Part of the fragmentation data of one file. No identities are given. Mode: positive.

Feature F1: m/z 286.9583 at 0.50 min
strong (>30%): 286.9585

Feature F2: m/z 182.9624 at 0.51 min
strong (>30%): 182.9625

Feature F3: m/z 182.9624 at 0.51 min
strong (>30%): 116.9886 134.9991 162.9939 172.9783
medium (5-30%): 98.9783 113.9641 144.9833 153.0096
weak (<5%): 141.9588 154.9677

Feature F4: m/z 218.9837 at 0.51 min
strong (>30%): 218.9837

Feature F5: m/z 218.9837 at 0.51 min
strong (>30%): 218.9838
medium (5-30%): 59.0339 73.9625 75.0863 84.9604 152.8324 198.1796 200.9743

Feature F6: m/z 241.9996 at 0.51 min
strong (>30%): 241.9996

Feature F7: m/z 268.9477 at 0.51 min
strong (>30%): 268.9478

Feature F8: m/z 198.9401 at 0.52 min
strong (>30%): 198.9401

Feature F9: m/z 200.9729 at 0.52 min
strong (>30%): 200.9731

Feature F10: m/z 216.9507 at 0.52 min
strong (>30%): 216.9507

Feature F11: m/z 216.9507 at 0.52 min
strong (>30%): 84.9604 216.9507
medium (5-30%): 74.0688 188.9558 206.9670

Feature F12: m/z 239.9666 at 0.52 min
strong (>30%): 239.9666

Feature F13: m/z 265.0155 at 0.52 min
strong (>30%): 265.0155

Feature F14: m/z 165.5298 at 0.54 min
strong (>30%): 165.5298

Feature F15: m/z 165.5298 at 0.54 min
strong (>30%): 122.0137 131.0191 136.0110 145.0162 154.0217 163.0266
medium (5-30%): 84.9604 102.0096 115.0243 161.0296

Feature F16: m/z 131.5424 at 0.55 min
strong (>30%): 131.5424

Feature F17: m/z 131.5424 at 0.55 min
strong (>30%): 51.5596 73.7898 79.4572 85.0483 96.8341 128.0192

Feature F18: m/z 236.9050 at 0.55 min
strong (>30%): 236.9050

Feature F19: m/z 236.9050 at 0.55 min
strong (>30%): 72.5592 96.8320 96.8388 122.9247
medium (5-30%): 61.5648 72.5553 88.5974 127.1654 134.2009 135.9499

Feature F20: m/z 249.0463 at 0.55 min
strong (>30%): 249.0464

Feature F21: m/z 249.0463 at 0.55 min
strong (>30%): 249.0455
medium (5-30%): 203.0400 221.0505 239.0612
weak (<5%): 101.0089 129.0034 139.0239 143.0193 157.0348 185.0292

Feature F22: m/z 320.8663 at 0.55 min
strong (>30%): 320.8664

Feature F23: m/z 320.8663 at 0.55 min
strong (>30%): 122.9249 236.9050
weak (<5%): 141.0665

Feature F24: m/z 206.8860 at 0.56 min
strong (>30%): 206.8861

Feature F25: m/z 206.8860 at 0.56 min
strong (>30%): 122.9249
weak (<5%): 57.0603 57.2322 68.6617 71.8486 73.7183 85.0294 91.1718 96.8347

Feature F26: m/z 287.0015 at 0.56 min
strong (>30%): 219.0268
medium (5-30%): 148.0606 151.0354 156.0423 192.0555 206.8861 220.0300 221.0241 236.9051 249.0471

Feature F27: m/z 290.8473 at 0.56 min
strong (>30%): 290.8474

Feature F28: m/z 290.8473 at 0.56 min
strong (>30%): 122.9249
medium (5-30%): 206.8860
weak (<5%): 72.9823

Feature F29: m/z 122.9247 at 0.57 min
strong (>30%): 122.9248

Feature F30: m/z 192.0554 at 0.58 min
strong (>30%): 192.0554

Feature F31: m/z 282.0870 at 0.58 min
strong (>30%): 282.0871

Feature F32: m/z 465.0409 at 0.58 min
strong (>30%): 465.0410

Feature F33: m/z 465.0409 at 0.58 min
strong (>30%): 381.0797
medium (5-30%): 122.9249 136.9402 182.9366 419.0354
weak (<5%): 148.9397 182.9724 200.9827 242.9946 303.0148

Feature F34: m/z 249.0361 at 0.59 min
strong (>30%): 249.0370

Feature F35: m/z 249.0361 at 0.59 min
strong (>30%): 129.0036 143.0191 147.0140 155.0190 189.0246 221.0508
medium (5-30%): 101.0089 159.0140 161.0294 173.0298

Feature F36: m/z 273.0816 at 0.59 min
strong (>30%): 273.0816

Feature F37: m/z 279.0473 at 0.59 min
strong (>30%): 279.0473

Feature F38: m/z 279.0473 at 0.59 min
strong (>30%): 279.0492
medium (5-30%): 69.0344 143.0195 147.0137 155.0192 184.1535 189.0252 239.2836 240.7289 263.0935

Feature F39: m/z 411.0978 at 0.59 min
strong (>30%): 411.0980

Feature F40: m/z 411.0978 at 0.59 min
strong (>30%): 245.0510
medium (5-30%): 143.0193 155.0193 167.0191 185.0298 249.0456 275.0614 305.0726 365.0935 411.0992

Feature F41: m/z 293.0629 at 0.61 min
strong (>30%): 293.0631

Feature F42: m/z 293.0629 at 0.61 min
strong (>30%): 293.0630
medium (5-30%): 143.0187
weak (<5%): 73.0855 73.0891 80.1003 203.0403 263.0602

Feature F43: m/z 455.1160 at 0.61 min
strong (>30%): 455.1160

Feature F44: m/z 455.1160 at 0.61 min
strong (>30%): 455.1156
weak (<5%): 112.8959 115.9823 162.1094 298.8996 347.0359 432.7573

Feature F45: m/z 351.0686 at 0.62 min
strong (>30%): 351.0684

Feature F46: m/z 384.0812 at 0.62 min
strong (>30%): 381.0790
medium (5-30%): 382.0820
weak (<5%): 384.0811

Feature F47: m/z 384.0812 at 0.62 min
strong (>30%): 384.0822
weak (<5%): 74.0973 169.9389 352.1508

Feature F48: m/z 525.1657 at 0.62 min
strong (>30%): 525.1657

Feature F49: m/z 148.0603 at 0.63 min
strong (>30%): 148.0600

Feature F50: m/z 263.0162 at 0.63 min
strong (>30%): 263.0156

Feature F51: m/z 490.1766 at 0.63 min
strong (>30%): 490.1757

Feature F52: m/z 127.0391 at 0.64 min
strong (>30%): 127.0390

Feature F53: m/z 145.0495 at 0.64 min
strong (>30%): 145.0494

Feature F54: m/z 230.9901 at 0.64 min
strong (>30%): 230.9899

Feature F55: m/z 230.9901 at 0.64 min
strong (>30%): 88.0395 116.0711 136.8446 194.8260 196.0615 196.9276 230.9906

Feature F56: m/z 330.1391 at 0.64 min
strong (>30%): 330.1390

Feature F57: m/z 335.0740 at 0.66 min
strong (>30%): 335.0735

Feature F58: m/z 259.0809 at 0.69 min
strong (>30%): 259.0813

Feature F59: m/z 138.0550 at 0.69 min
strong (>30%): 138.0551

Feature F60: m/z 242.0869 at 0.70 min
strong (>30%): 242.0868
medium (5-30%): 238.0918

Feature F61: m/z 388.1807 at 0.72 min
strong (>30%): 388.1809

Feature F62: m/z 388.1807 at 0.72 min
strong (>30%): 72.8484 73.9271 76.4152 104.5485 112.3277 224.6838 232.9658 275.3583 281.5140 388.1790

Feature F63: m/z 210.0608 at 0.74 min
strong (>30%): 210.0608
weak (<5%): 206.0665

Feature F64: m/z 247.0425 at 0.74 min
strong (>30%): 247.0424

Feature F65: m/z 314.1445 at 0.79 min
strong (>30%): 314.1445
weak (<5%): 310.1491

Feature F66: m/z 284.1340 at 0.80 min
strong (>30%): 284.1340
weak (<5%): 280.1385

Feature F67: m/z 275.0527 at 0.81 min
strong (>30%): 275.0528

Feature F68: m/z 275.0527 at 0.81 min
strong (>30%): 275.0509
medium (5-30%): 65.8847 80.9139 107.8659 114.0560 149.1062 168.9998

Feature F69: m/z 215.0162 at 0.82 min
strong (>30%): 215.0163
weak (<5%): 214.0117

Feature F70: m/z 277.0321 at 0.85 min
strong (>30%): 277.0322

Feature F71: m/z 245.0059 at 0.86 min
strong (>30%): 245.0060

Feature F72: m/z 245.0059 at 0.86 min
strong (>30%): 50.3302 65.2177 69.6495 74.1222 96.8360 113.0351 118.5464 173.7857 221.9303

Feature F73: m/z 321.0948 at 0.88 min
strong (>30%): 319.1000 321.0948

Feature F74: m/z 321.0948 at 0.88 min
strong (>30%): 321.0918
medium (5-30%): 68.9036 109.8910 205.8245 253.9568 303.0140

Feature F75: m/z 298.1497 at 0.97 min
strong (>30%): 298.1496

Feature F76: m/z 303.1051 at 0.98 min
strong (>30%): 303.1049

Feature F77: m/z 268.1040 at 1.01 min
strong (>30%): 136.0619
medium (5-30%): 268.1042

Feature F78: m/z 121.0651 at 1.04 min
strong (>30%): 121.0651

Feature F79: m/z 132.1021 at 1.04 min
strong (>30%): 132.1021
weak (<5%): 128.1073

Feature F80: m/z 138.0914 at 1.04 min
strong (>30%): 138.0914

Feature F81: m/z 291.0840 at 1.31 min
strong (>30%): 291.0840

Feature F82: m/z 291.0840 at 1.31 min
strong (>30%): 291.0840
medium (5-30%): 73.2619 96.8365 234.5174
weak (<5%): 69.6589 97.9501 99.5826 160.4492

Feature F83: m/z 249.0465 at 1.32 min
strong (>30%): 249.0465
medium (5-30%): 247.0424

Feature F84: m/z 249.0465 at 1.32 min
strong (>30%): 129.0035 143.0191 147.0140 189.0245 249.0457
medium (5-30%): 101.0089 155.0189 159.0139 173.0298 221.0506

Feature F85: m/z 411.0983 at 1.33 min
strong (>30%): 411.0983

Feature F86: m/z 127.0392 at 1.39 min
strong (>30%): 127.0392

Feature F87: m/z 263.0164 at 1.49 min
strong (>30%): 263.0164

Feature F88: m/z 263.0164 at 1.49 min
strong (>30%): 72.0055 81.9179 85.9890 87.1234 87.9652 263.0170

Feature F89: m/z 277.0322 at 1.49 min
strong (>30%): 277.0321

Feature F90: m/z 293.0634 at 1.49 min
strong (>30%): 293.0633
medium (5-30%): 289.0685
weak (<5%): 291.0681

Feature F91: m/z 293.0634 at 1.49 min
strong (>30%): 293.0633
medium (5-30%): 94.1267 109.0630 120.0879

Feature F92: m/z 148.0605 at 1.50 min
strong (>30%): 148.0605

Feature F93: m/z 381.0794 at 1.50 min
strong (>30%): 381.0794

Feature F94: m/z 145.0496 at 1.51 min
strong (>30%): 145.0496

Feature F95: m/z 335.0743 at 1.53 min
strong (>30%): 335.0745
medium (5-30%): 331.0794

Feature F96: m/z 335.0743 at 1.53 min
strong (>30%): 335.0743
medium (5-30%): 98.0960 98.9847 106.9320 256.8560 261.0385 275.8222 278.0667

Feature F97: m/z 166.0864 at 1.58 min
strong (>30%): 166.0863

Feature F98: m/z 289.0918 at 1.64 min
strong (>30%): 289.0917

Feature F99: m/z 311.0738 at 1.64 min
strong (>30%): 311.0737

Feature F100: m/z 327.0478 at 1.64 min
strong (>30%): 327.0478

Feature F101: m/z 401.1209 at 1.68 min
strong (>30%): 401.1208

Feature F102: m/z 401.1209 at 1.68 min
strong (>30%): 401.1207
weak (<5%): 58.9535 72.0089 102.9144 186.9268 271.0329

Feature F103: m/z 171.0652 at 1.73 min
strong (>30%): 171.0653

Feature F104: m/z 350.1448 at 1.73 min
strong (>30%): 350.1448

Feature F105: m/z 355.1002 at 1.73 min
strong (>30%): 355.1002

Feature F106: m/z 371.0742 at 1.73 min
strong (>30%): 371.0741

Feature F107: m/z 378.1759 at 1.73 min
strong (>30%): 378.1759

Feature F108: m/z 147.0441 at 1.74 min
strong (>30%): 147.0441
medium (5-30%): 145.0496

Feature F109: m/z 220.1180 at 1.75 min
strong (>30%): 220.1180

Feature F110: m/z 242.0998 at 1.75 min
strong (>30%): 242.0998

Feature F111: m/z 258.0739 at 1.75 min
strong (>30%): 258.0739

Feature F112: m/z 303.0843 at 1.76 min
strong (>30%): 303.0842

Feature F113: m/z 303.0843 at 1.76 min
strong (>30%): 127.1211 141.0525 149.0809 203.0516

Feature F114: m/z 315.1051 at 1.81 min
strong (>30%): 315.1051

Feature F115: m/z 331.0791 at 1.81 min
strong (>30%): 331.0791

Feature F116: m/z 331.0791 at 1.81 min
strong (>30%): 331.0782
medium (5-30%): 64.0005 95.0312 170.0568

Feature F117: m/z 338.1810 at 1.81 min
strong (>30%): 338.1810

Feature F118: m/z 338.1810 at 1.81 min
strong (>30%): 72.0413 73.9939 131.0704 231.0527 338.1807
